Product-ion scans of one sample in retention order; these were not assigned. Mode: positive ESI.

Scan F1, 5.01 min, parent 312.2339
145.050 9
146.060 14
147.067 10
158.059 8
159.068 83
160.075 6
162.055 5
168.084 8
172.077 45
173.084 13
174.058 19
175.065 70
176.069 6
177.072 6
183.078 8
184.077 45
185.082 12
186.065 15
188.070 50
189.070 14
198.092 75
199.084 6
201.083 9
202.083 5
203.085 9
210.089 6
211.098 5
214.120 7
221.101 9
227.095 19
235.051 5
245.106 41
263.116 29
281.126 9
310.218 17
312.232 100

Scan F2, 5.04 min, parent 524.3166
85.031 13
123.919 14
140.987 11
146.991 15
173.020 9
177.008 30
187.060 10
191.022 12
193.115 11
201.007 11
203.022 21
207.052 10
211.132 70
221.038 13
221.114 11
227.099 24
245.064 16
263.050 52
270.981 14
271.128 11
287.111 12
289.128 11
313.143 14
317.122 12
323.133 21
337.208 22
357.188 82
381.134 12
381.261 100
391.167 11
409.179 30
417.842 14
423.290 13
433.235 12
435.789 10
489.821 12

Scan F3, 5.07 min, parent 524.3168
85.031 11
153.126 48
181.003 12
184.099 11
185.009 12
187.050 10
191.021 13
195.015 13
203.022 14
211.132 69
221.102 17
227.094 28
240.121 11
245.102 23
256.075 11
263.042 21
263.124 41
271.121 15
281.130 20
287.120 13
305.125 18
313.135 14
324.145 12
329.119 16
347.144 14
350.158 18
357.188 73
379.248 14
381.257 100
391.163 20
397.238 11
409.175 29
411.456 11
415.234 10
433.249 15
483.942 12

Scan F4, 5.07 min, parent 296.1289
112.989 6
114.001 6
159.068 30
161.092 3
166.073 5
168.084 11
170.197 4
170.930 4
172.074 13
173.087 5
176.085 4
184.074 100
185.085 40
186.087 28
198.094 15
198.224 6
200.113 6
204.966 4
210.006 4
212.108 3
225.036 5
246.109 5
271.222 5

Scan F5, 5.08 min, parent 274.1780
116.059 5
146.064 18
147.066 16
158.061 13
159.070 17
160.073 14
161.044 4
172.079 8
174.052 5
175.061 27
186.042 6
186.103 6
188.071 6
189.080 5
190.054 6
191.057 4
193.949 4
198.098 6
199.050 7
201.079 5
202.092 5
209.988 4
214.090 4
242.160 4
247.994 6
258.157 5
259.151 4
260.168 5
261.166 6
272.196 44
274.182 100

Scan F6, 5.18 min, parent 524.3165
98.975 9
112.968 10
153.002 10
153.128 30
169.051 15
171.138 13
187.049 18
189.009 10
191.021 15
207.020 14
211.130 78
217.076 10
218.063 9
221.107 10
245.105 26
251.108 10
263.047 20
263.127 12
269.105 24
271.107 10
272.168 11
287.262 12
288.116 11
303.240 10
305.125 14
306.126 10
315.131 11
329.124 24
333.973 10
349.145 10
357.187 100
381.262 74
391.154 10
397.235 12
415.241 21
433.248 10

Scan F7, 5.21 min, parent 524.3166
75.048 8
87.044 8
97.069 8
111.120 8
143.000 9
158.998 21
165.097 9
171.142 15
177.008 9
185.012 16
203.099 8
211.130 69
222.110 9
245.034 9
245.101 16
263.051 18
263.115 18
269.112 17
281.118 12
287.111 13
291.098 9
299.163 9
305.131 28
313.137 11
317.123 29
329.128 11
331.142 10
349.151 13
357.187 84
366.170 8
381.262 100
382.255 15
385.191 9
397.223 11
409.172 15
433.251 12

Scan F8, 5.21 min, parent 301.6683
93.079 5
132.044 7
132.961 5
144.981 6
147.037 4
159.067 100
160.071 7
168.075 7
172.074 37
173.011 7
173.081 21
174.054 13
175.063 29
175.167 3
184.077 10
185.075 4
186.057 4
188.070 10
190.080 4
191.974 5
195.011 5
203.067 4
204.236 4
216.072 5
218.081 7
220.063 4
229.147 4
233.919 5
241.099 4
242.159 4
245.104 4
262.920 6
286.182 7
299.223 14

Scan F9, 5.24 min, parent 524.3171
85.029 14
153.124 11
158.998 21
161.012 12
171.138 7
177.003 12
182.996 7
185.016 18
187.058 13
191.020 7
203.023 15
203.095 9
209.084 11
211.129 58
212.134 7
221.041 8
227.090 10
245.037 12
245.106 27
263.113 15
269.106 7
281.136 10
285.116 7
287.120 12
305.131 23
317.127 8
323.132 13
331.140 8
357.190 100
373.208 10
381.259 70
391.162 9
397.219 11
409.171 16
415.241 13
433.238 9

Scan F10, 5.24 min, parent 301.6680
111.046 12
119.093 10
146.057 31
147.066 10
151.037 13
159.069 100
160.091 12
160.206 8
162.049 9
167.044 11
172.077 75
173.080 25
174.097 16
175.061 32
185.017 12
185.078 11
186.089 11
188.078 9
189.032 16
200.095 9
203.027 9
209.089 12
219.068 17
227.102 10
231.052 15
244.128 11
245.101 42
246.114 13
284.170 12
286.176 18

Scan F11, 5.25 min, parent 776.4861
85.028 25
111.046 7
129.055 12
153.130 16
171.143 10
185.014 10
189.001 7
196.094 9
203.015 7
221.038 7
227.099 7
245.029 9
245.111 8
263.045 21
263.114 10
281.125 10
287.117 11
289.137 7
305.129 19
317.128 18
323.136 7
332.161 9
366.717 11
378.248 10
391.157 14
397.239 7
409.179 14
415.232 15
451.276 17
451.785 11
543.284 42
544.299 8
561.291 100
562.299 41
585.363 9
755.484 10

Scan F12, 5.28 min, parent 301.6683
115.051 18
130.067 24
159.072 62
160.071 32
172.079 86
173.084 25
174.080 23
175.064 100
176.067 30
177.051 21
185.069 23
186.057 21
188.061 29
196.987 22
199.046 15
216.100 21
219.071 23
227.097 17
228.126 30
245.099 34
248.942 15
263.117 90
264.131 17
286.161 19
287.122 16
299.230 16

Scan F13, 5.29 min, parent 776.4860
85.031 24
111.046 13
129.057 17
153.127 20
171.138 28
173.014 13
203.020 18
203.109 11
225.036 15
227.094 12
245.038 17
245.099 22
263.046 24
277.144 10
287.118 14
305.140 17
313.137 10
317.138 23
318.114 11
331.134 14
347.140 11
357.211 14
373.216 11
378.249 16
391.165 23
398.233 11
409.177 17
415.240 25
416.249 10
433.242 20
451.273 33
543.290 73
544.272 12
561.289 100
562.302 30
585.369 13

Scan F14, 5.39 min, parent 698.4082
71.013 13
85.034 25
117.056 12
154.155 15
159.002 15
161.025 12
171.064 12
191.025 22
201.005 20
211.139 18
221.029 13
239.095 29
239.164 13
245.039 13
263.045 41
269.107 18
281.105 12
287.113 13
305.127 19
315.105 100
317.126 30
323.119 15
333.129 14
349.158 24
358.172 14
378.973 12
409.183 15
409.291 81
427.116 12
503.251 36
504.260 12
514.777 13
521.582 18
531.256 16
537.229 23
555.348 44

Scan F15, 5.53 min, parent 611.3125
173.019 3
182.994 3
185.008 5
209.120 4
211.144 3
217.132 5
225.036 5
227.130 5
242.149 4
245.034 4
263.106 3
284.255 4
287.117 5
298.232 3
309.689 3
318.137 4
328.266 3
362.830 4
380.885 4
409.170 3
417.789 3
435.243 3
468.350 3
511.411 3
611.304 100

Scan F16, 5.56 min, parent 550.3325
85.034 13
115.078 9
159.004 10
161.132 8
167.006 8
169.047 9
171.132 15
197.139 9
207.021 9
211.130 46
221.030 15
245.032 22
245.099 9
247.024 10
261.161 12
263.041 14
263.115 9
267.185 9
271.114 27
277.111 9
279.141 8
281.051 10
288.195 11
289.133 32
305.124 19
309.207 9
313.140 19
327.146 12
331.139 11
357.189 100
358.182 12
399.250 8
407.122 9
407.270 100
409.169 25
507.167 9

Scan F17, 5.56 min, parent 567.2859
161.003 7
181.084 6
192.071 11
245.024 6
265.001 5
275.120 6
277.174 8
294.315 8
310.171 9
317.125 5
318.898 7
329.132 6
347.146 9
350.969 7
353.385 8
421.300 5
441.247 6
481.756 8
488.269 7
565.387 3
567.278 100

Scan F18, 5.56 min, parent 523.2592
224.023 3
245.104 5
273.114 6
295.048 3
310.183 4
323.135 5
368.950 4
447.212 4
521.376 3
523.255 100

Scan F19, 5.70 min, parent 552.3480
85.028 47
129.057 21
153.136 25
158.996 19
172.140 17
185.010 44
191.021 17
201.010 20
203.016 17
207.015 20
211.130 71
212.127 22
223.051 18
237.134 20
239.156 22
245.040 32
246.954 18
263.053 26
274.138 22
289.188 18
291.146 21
313.103 25
315.147 24
340.152 18
340.387 18
345.154 18
350.074 18
357.188 70
392.170 22
409.174 25
409.289 100
426.266 22
438.216 25
439.215 20
461.269 22
488.876 19

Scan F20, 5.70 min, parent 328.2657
83.053 3
98.956 2
110.972 2
120.026 2
128.991 2
159.067 15
160.072 2
161.076 2
167.030 3
170.996 2
172.076 22
173.079 4
175.058 2
179.024 2
184.075 7
185.083 6
197.910 2
198.089 2
203.024 2
204.100 2
214.111 2
221.075 3
227.096 7
231.093 2
235.095 3
237.122 2
241.077 2
245.100 9
255.125 3
256.171 3
263.112 5
273.136 9
291.145 4
305.119 2
326.248 24
328.262 100

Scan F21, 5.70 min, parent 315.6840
104.054 12
132.037 10
146.059 32
147.068 31
148.075 8
158.065 8
159.067 21
161.068 9
162.048 9
172.073 12
173.078 7
174.061 13
175.064 100
176.070 21
184.056 7
185.061 6
187.091 6
188.072 46
189.086 9
190.083 7
198.897 7
200.113 7
202.083 12
203.009 6
203.099 7
204.095 8
209.067 7
212.116 6
216.114 5
242.011 7
245.105 13
249.092 10
279.067 6
291.142 10
312.365 6
313.222 6

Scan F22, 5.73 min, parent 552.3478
158.996 29
163.154 19
169.044 14
171.130 17
183.020 16
185.013 19
203.032 12
207.015 16
211.134 67
219.024 11
227.106 13
231.129 15
237.117 15
244.057 13
245.031 27
245.109 13
255.124 14
263.125 25
282.185 13
291.153 18
295.180 12
299.124 27
317.124 39
330.093 12
341.163 11
357.184 96
363.170 11
385.217 30
385.654 11
388.209 15
409.157 14
409.292 100
443.278 19
461.278 13
482.974 12
550.622 13

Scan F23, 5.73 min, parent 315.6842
110.979 4
119.071 4
122.970 5
132.059 5
134.007 4
146.065 9
147.072 3
148.991 11
155.082 5
156.084 5
157.017 3
160.074 5
174.060 18
175.063 100
176.062 6
184.082 4
186.054 8
187.069 3
188.068 27
189.074 9
196.084 5
200.071 9
201.069 4
210.088 3
221.064 4
223.004 4
226.117 4
231.100 4
242.130 4
242.804 6
263.127 4
266.706 4
285.072 4
297.341 4
298.217 5
313.391 4

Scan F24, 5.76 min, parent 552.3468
116.987 14
140.987 13
153.001 11
153.125 23
185.008 15
186.102 11
187.060 18
193.008 11
199.167 16
203.023 13
209.072 11
211.129 34
213.112 14
221.040 18
239.163 20
245.044 25
247.014 14
263.045 12
273.140 25
281.051 20
287.124 21
289.133 16
305.133 16
329.121 13
331.146 14
333.155 31
341.151 13
357.190 73
379.397 12
385.224 22
409.180 13
409.290 100
425.252 12
443.262 48
461.287 14
548.799 17

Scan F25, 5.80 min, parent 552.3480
85.033 22
98.975 21
116.987 14
129.055 24
163.153 20
173.012 12
181.159 15
191.021 20
203.028 20
211.131 51
213.112 16
221.091 20
237.113 13
239.166 48
245.027 12
245.106 17
249.143 14
255.129 15
263.042 22
263.118 21
273.135 22
287.109 18
305.122 27
311.115 16
315.142 12
331.143 18
340.316 12
349.157 14
357.187 77
377.182 12
385.215 54
409.174 18
409.296 100
437.208 17
443.279 17
461.269 19

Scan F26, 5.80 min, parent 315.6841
85.028 8
100.030 8
116.980 7
117.056 7
146.061 17
147.066 20
148.071 8
158.057 8
159.068 14
160.042 7
162.059 11
163.064 8
174.056 31
175.063 100
176.061 24
184.073 9
185.043 8
186.063 7
187.060 7
188.069 26
189.081 8
193.026 6
198.080 7
200.068 8
201.079 7
210.090 8
211.098 6
216.115 7
232.129 8
237.108 7
249.102 7
263.107 12
289.980 8
297.206 7
312.365 7
313.211 10

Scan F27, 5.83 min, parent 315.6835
104.054 13
108.025 20
146.063 48
147.066 29
157.033 11
158.065 15
159.068 12
160.042 27
160.115 10
161.028 14
172.073 11
174.055 29
175.064 100
176.070 45
180.014 11
184.082 16
186.054 37
187.064 11
188.068 63
189.079 19
200.074 12
202.092 21
209.093 11
214.090 19
221.076 13
253.112 13
255.124 21
259.120 16
263.117 12
268.197 11
269.221 12
273.210 16
296.309 11
297.342 15
312.366 13
313.363 15

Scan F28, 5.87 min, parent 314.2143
133.049 16
134.059 11
146.063 37
147.067 11
158.057 14
160.042 14
162.064 11
172.084 7
174.057 21
175.062 100
176.064 11
186.063 30
188.071 83
189.062 11
190.080 9
192.071 9
199.059 9
200.103 12
204.090 8
215.098 11
244.127 8
259.089 9
260.044 10
270.708 10
287.175 9
290.881 9
296.320 12
303.184 14
305.218 8
312.184 12
312.366 26

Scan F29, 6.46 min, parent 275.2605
130.067 18
144.084 19
146.057 19
147.068 28
159.066 15
160.074 13
175.065 100
176.068 13
188.071 54
189.070 20
190.071 14
197.130 19
200.061 19
203.108 13
258.146 14
272.213 18
273.204 61

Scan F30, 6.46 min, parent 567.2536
93.067 11
98.108 7
109.100 11
153.135 9
167.149 22
172.073 9
183.054 22
185.156 9
188.064 13
211.088 10
227.092 9
244.157 11
265.255 10
266.248 7
279.195 11
280.133 7
281.329 12
286.182 7
292.143 8
294.060 100
295.067 42
304.173 9
315.210 7
362.102 8
395.211 7
399.060 10
424.210 8
429.174 9
438.728 14
523.262 11
529.515 5
534.322 11
565.422 8

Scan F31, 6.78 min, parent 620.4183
260.158 9
262.167 7
288.192 8
290.201 9
294.163 7
297.133 9
311.296 9
485.795 7
580.238 7
591.128 7
596.393 13
599.417 8
618.439 5
620.422 100

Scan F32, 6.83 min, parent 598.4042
178.120 6
180.159 7
216.099 9
221.141 6
266.154 8
280.175 11
281.211 7
283.267 9
284.201 6
286.188 6
288.190 7
289.205 9
296.210 5
298.221 8
312.191 11
314.216 13
315.136 3
339.117 7
350.169 5
386.390 6
416.798 5
417.215 7
513.387 5
513.907 5
595.390 6
596.289 10
596.562 7
598.396 100

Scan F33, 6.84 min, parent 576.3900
168.009 8
231.032 10
241.911 7
260.163 10
274.200 8
286.179 55
287.183 17
288.196 77
289.199 16
314.208 10
315.213 12
316.183 11
347.098 9
393.236 8
400.818 11
402.159 9
419.261 7
525.195 14
543.257 9
555.337 8
573.409 5
576.390 100

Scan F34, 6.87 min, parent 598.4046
85.098 9
89.059 5
100.023 5
110.101 5
187.051 5
222.024 4
229.060 4
260.163 7
276.040 6
276.167 5
283.278 4
285.201 6
286.193 3
306.154 4
311.261 4
312.004 7
314.213 5
324.190 6
327.112 8
339.105 6
341.245 5
366.786 4
435.203 4
443.298 5
445.260 6
563.348 4
595.395 7
596.294 21
598.403 100

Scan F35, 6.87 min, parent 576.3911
116.017 32
144.076 48
155.074 40
188.107 60
243.122 48
260.167 32
267.977 58
286.182 48
288.190 100
289.198 50
330.151 37
339.281 48
360.841 35
366.139 37
379.169 42
389.126 50
404.310 40
442.305 35
446.202 40
499.502 45
509.294 38
522.162 40
537.331 23
551.310 33
562.229 45
573.385 60

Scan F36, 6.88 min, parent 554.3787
239.123 4
242.060 5
246.133 5
258.136 5
270.187 5
272.167 5
274.185 4
275.141 6
283.170 4
286.171 6
298.370 3
374.233 4
457.174 5
551.377 4
551.625 9
552.437 4
552.630 7
554.370 100

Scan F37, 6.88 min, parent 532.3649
143.022 10
155.082 14
221.142 11
229.166 8
239.183 9
250.220 8
258.136 10
260.178 10
305.151 8
313.266 9
330.220 9
348.132 8
353.792 12
403.201 11
422.976 10
489.284 8
502.355 10
506.406 7
529.397 5
532.361 100

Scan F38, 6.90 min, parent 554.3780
133.087 4
141.056 3
173.129 5
175.097 6
177.118 4
272.162 5
286.172 4
288.192 4
298.332 4
299.346 5
322.976 5
350.934 4
407.290 3
421.223 4
423.345 3
487.342 3
501.358 3
526.294 3
550.636 3
551.389 13
551.641 6
552.400 4
552.637 3
554.376 100

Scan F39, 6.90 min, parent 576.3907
256.164 4
286.172 4
288.238 8
289.163 7
289.796 5
316.219 6
321.123 7
333.158 7
345.747 6
355.811 4
356.208 6
385.177 7
400.208 6
409.164 5
442.321 4
445.194 6
467.703 4
479.256 6
487.187 4
493.355 4
497.099 5
525.607 4
543.141 5
543.408 5
567.731 5
573.440 13
576.386 100

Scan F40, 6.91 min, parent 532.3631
177.152 5
207.171 5
270.184 6
275.184 5
276.147 4
277.112 5
292.155 9
329.238 4
377.250 5
417.240 4
479.466 9
529.480 3
532.360 100

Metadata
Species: Pseudomonas aeruginosa
Acquired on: microTOF LC
Extract: ethyl acetate/methanol
Genotype: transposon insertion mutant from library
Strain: PA14
Title: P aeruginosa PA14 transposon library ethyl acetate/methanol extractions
